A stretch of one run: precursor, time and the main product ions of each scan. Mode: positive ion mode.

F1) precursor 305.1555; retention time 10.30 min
m/z: 113.0622 int: 4, m/z: 275.1147 int: 8, m/z: 303.1314 int: 6, m/z: 303.2720 int: 6, m/z: 303.3062 int: 7, m/z: 305.1574 int: 100

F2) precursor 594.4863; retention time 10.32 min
m/z: 81.0308 int: 22, m/z: 133.0880 int: 18, m/z: 175.1298 int: 13, m/z: 195.0664 int: 30, m/z: 195.1071 int: 13, m/z: 218.9418 int: 21, m/z: 232.1303 int: 23, m/z: 247.1734 int: 19, m/z: 254.9926 int: 13, m/z: 262.2537 int: 32, m/z: 264.2390 int: 24, m/z: 284.3079 int: 28, m/z: 284.9980 int: 21, m/z: 309.3360 int: 12, m/z: 310.3129 int: 39, m/z: 311.3165 int: 22, m/z: 342.1815 int: 24, m/z: 371.2441 int: 13, m/z: 372.1653 int: 23, m/z: 372.9619 int: 11, m/z: 447.2965 int: 13, m/z: 469.3275 int: 18, m/z: 475.2783 int: 20, m/z: 494.4358 int: 16, m/z: 524.9700 int: 15, m/z: 525.3049 int: 17, m/z: 575.5643 int: 17, m/z: 577.4651 int: 23, m/z: 578.5185 int: 14, m/z: 589.6844 int: 18, m/z: 591.3726 int: 42, m/z: 591.5448 int: 16, m/z: 592.3200 int: 13, m/z: 592.3682 int: 69, m/z: 592.4869 int: 13, m/z: 594.4781 int: 100

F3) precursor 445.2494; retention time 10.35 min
m/z: 107.9662 int: 18, m/z: 140.0463 int: 15, m/z: 165.1657 int: 22, m/z: 187.0354 int: 17, m/z: 210.9843 int: 14, m/z: 227.0707 int: 16, m/z: 261.1261 int: 37, m/z: 307.2924 int: 24, m/z: 341.2039 int: 15, m/z: 351.2273 int: 18, m/z: 354.2297 int: 16, m/z: 357.1946 int: 12, m/z: 375.3422 int: 14, m/z: 383.2427 int: 19, m/z: 399.2300 int: 21, m/z: 400.2418 int: 37, m/z: 404.9714 int: 16, m/z: 442.4204 int: 14, m/z: 443.2191 int: 15, m/z: 443.2977 int: 100, m/z: 443.3381 int: 46

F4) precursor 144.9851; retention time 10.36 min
m/z: 102.0712 int: 3, m/z: 103.9551 int: 3, m/z: 121.9419 int: 2, m/z: 121.9665 int: 100, m/z: 131.9621 int: 38

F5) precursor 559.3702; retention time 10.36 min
m/z: 83.0864 int: 4, m/z: 90.0600 int: 4, m/z: 90.9764 int: 3, m/z: 115.1108 int: 3, m/z: 124.0876 int: 5, m/z: 133.1032 int: 4, m/z: 141.0465 int: 4, m/z: 158.9702 int: 3, m/z: 180.1194 int: 4, m/z: 220.9599 int: 4, m/z: 226.9590 int: 5, m/z: 247.2383 int: 4, m/z: 251.1518 int: 4, m/z: 281.2920 int: 4, m/z: 293.8447 int: 4, m/z: 299.1564 int: 4, m/z: 344.1232 int: 3, m/z: 363.0969 int: 4, m/z: 388.0805 int: 5, m/z: 415.2361 int: 3, m/z: 458.2780 int: 3, m/z: 469.3165 int: 6, m/z: 501.0534 int: 3, m/z: 501.3914 int: 5, m/z: 514.3463 int: 2, m/z: 515.3119 int: 13, m/z: 518.3445 int: 3, m/z: 519.3621 int: 3, m/z: 545.4927 int: 4, m/z: 556.3490 int: 7, m/z: 556.3929 int: 3, m/z: 556.4960 int: 8, m/z: 557.3983 int: 6, m/z: 559.3778 int: 100

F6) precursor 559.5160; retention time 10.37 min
m/z: 102.0996 int: 4, m/z: 119.0815 int: 3, m/z: 125.1297 int: 4, m/z: 137.0965 int: 5, m/z: 203.1792 int: 3, m/z: 216.1674 int: 4, m/z: 219.2130 int: 5, m/z: 242.2823 int: 4, m/z: 265.2472 int: 9, m/z: 285.0195 int: 4, m/z: 286.9891 int: 3, m/z: 299.1470 int: 4, m/z: 300.1965 int: 4, m/z: 310.3147 int: 3, m/z: 376.0025 int: 3, m/z: 378.1948 int: 3, m/z: 412.7286 int: 5, m/z: 457.1440 int: 5, m/z: 457.2779 int: 5, m/z: 469.1721 int: 3, m/z: 469.3154 int: 3, m/z: 497.2045 int: 3, m/z: 514.5427 int: 3, m/z: 515.3278 int: 4, m/z: 516.2529 int: 3, m/z: 528.2557 int: 4, m/z: 528.3864 int: 6, m/z: 556.3707 int: 6, m/z: 556.4387 int: 4, m/z: 556.8348 int: 4, m/z: 557.3486 int: 8, m/z: 559.5204 int: 100

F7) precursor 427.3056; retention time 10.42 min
m/z: 90.9773 int: 4, m/z: 115.0747 int: 5, m/z: 184.8826 int: 5, m/z: 190.8965 int: 3, m/z: 200.9513 int: 5, m/z: 228.8690 int: 4, m/z: 259.1373 int: 8, m/z: 301.1918 int: 4, m/z: 335.1618 int: 6, m/z: 368.2320 int: 5, m/z: 381.3304 int: 6, m/z: 383.1947 int: 3, m/z: 388.3917 int: 5, m/z: 424.2141 int: 6, m/z: 424.3802 int: 4, m/z: 425.1548 int: 4, m/z: 425.1824 int: 4, m/z: 427.3053 int: 100

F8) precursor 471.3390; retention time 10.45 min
m/z: 83.0854 int: 45, m/z: 158.1070 int: 57, m/z: 159.1026 int: 33, m/z: 260.1601 int: 63, m/z: 321.9890 int: 45, m/z: 336.9867 int: 80, m/z: 391.1994 int: 41, m/z: 401.3951 int: 37, m/z: 404.9653 int: 33, m/z: 425.2759 int: 49, m/z: 428.2383 int: 69, m/z: 447.2326 int: 63, m/z: 468.2720 int: 100, m/z: 469.3036 int: 35, m/z: 469.3650 int: 86, m/z: 469.4819 int: 47

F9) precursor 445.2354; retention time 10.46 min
m/z: 92.9792 int: 11, m/z: 162.0434 int: 10, m/z: 342.1971 int: 8, m/z: 343.0559 int: 9, m/z: 385.1269 int: 13, m/z: 389.2012 int: 9, m/z: 399.2398 int: 32, m/z: 442.0223 int: 19, m/z: 442.3626 int: 8, m/z: 443.1678 int: 7, m/z: 443.3044 int: 76, m/z: 443.3295 int: 100

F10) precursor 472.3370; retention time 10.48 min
m/z: 159.1023 int: 11, m/z: 208.0065 int: 6, m/z: 225.1035 int: 6, m/z: 233.1271 int: 12, m/z: 289.0904 int: 7, m/z: 303.0539 int: 7, m/z: 304.9774 int: 6, m/z: 316.2984 int: 6, m/z: 327.1397 int: 5, m/z: 338.1441 int: 8, m/z: 373.1165 int: 6, m/z: 402.1941 int: 8, m/z: 402.9630 int: 7, m/z: 414.9806 int: 7, m/z: 425.2785 int: 7, m/z: 428.9864 int: 6, m/z: 453.3295 int: 7, m/z: 457.2576 int: 6, m/z: 459.2866 int: 8, m/z: 469.1848 int: 6, m/z: 469.2559 int: 6, m/z: 470.2730 int: 11, m/z: 470.4010 int: 18, m/z: 472.3301 int: 100

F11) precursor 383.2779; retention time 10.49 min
m/z: 93.0686 int: 6, m/z: 125.1324 int: 5, m/z: 161.1269 int: 8, m/z: 168.0644 int: 11, m/z: 223.9056 int: 7, m/z: 250.1743 int: 7, m/z: 321.1962 int: 5, m/z: 338.3451 int: 5, m/z: 339.1672 int: 6, m/z: 341.9647 int: 8, m/z: 354.3122 int: 5, m/z: 381.2849 int: 9, m/z: 383.2796 int: 100

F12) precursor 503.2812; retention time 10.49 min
m/z: 87.0425 int: 5, m/z: 121.1009 int: 5, m/z: 168.0769 int: 3, m/z: 177.1137 int: 4, m/z: 215.1473 int: 3, m/z: 254.2656 int: 5, m/z: 283.1514 int: 5, m/z: 291.2307 int: 4, m/z: 298.9741 int: 6, m/z: 313.2003 int: 4, m/z: 319.2272 int: 3, m/z: 336.2221 int: 3, m/z: 348.9324 int: 3, m/z: 369.8453 int: 3, m/z: 396.9680 int: 5, m/z: 399.2357 int: 5, m/z: 416.1440 int: 3, m/z: 424.3855 int: 3, m/z: 427.1586 int: 4, m/z: 437.1988 int: 5, m/z: 454.9494 int: 3, m/z: 457.2797 int: 12, m/z: 469.7697 int: 3, m/z: 470.3090 int: 4, m/z: 500.4281 int: 7, m/z: 500.7982 int: 3, m/z: 501.2419 int: 5, m/z: 501.3371 int: 15, m/z: 501.3864 int: 16, m/z: 503.2832 int: 100

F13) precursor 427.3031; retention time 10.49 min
m/z: 80.9513 int: 4, m/z: 97.0988 int: 4, m/z: 131.0866 int: 4, m/z: 133.0895 int: 7, m/z: 165.0908 int: 6, m/z: 190.9023 int: 4, m/z: 203.1059 int: 5, m/z: 292.9077 int: 5, m/z: 311.2868 int: 4, m/z: 342.9808 int: 3, m/z: 344.9927 int: 3, m/z: 386.9883 int: 4, m/z: 390.3621 int: 5, m/z: 399.2861 int: 4, m/z: 402.4811 int: 4, m/z: 425.2226 int: 3, m/z: 425.2745 int: 5, m/z: 425.3005 int: 7, m/z: 427.3033 int: 100

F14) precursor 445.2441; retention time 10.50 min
m/z: 133.0889 int: 4, m/z: 171.0473 int: 4, m/z: 239.1200 int: 4, m/z: 274.7308 int: 3, m/z: 298.9347 int: 7, m/z: 354.2371 int: 2, m/z: 399.0245 int: 3, m/z: 399.2451 int: 7, m/z: 400.2390 int: 6, m/z: 401.2574 int: 3, m/z: 405.9667 int: 4, m/z: 435.0911 int: 3, m/z: 443.0180 int: 3, m/z: 443.2995 int: 19, m/z: 443.3396 int: 22, m/z: 445.2390 int: 100

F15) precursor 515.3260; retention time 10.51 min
m/z: 89.0640 int: 14, m/z: 152.0790 int: 11, m/z: 175.1325 int: 13, m/z: 216.9248 int: 8, m/z: 256.1889 int: 14, m/z: 256.2665 int: 16, m/z: 263.8393 int: 10, m/z: 271.1699 int: 9, m/z: 281.0495 int: 8, m/z: 283.2667 int: 35, m/z: 312.2862 int: 13, m/z: 322.9459 int: 7, m/z: 345.1858 int: 12, m/z: 353.2314 int: 9, m/z: 354.0195 int: 11, m/z: 380.9685 int: 7, m/z: 380.9998 int: 13, m/z: 428.9250 int: 9, m/z: 447.2970 int: 9, m/z: 454.7976 int: 9, m/z: 470.3205 int: 8, m/z: 474.9591 int: 7, m/z: 481.4149 int: 12, m/z: 495.4851 int: 8, m/z: 511.4751 int: 11, m/z: 512.4492 int: 8, m/z: 512.5099 int: 100, m/z: 513.0877 int: 10, m/z: 513.2981 int: 10, m/z: 513.3265 int: 13, m/z: 513.3781 int: 25, m/z: 513.4914 int: 9

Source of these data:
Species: Homo sapiens
Instrument: maXis impact HD
This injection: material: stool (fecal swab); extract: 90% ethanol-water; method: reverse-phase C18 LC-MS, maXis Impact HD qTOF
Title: American Gut Phase 1 - Metabolomics
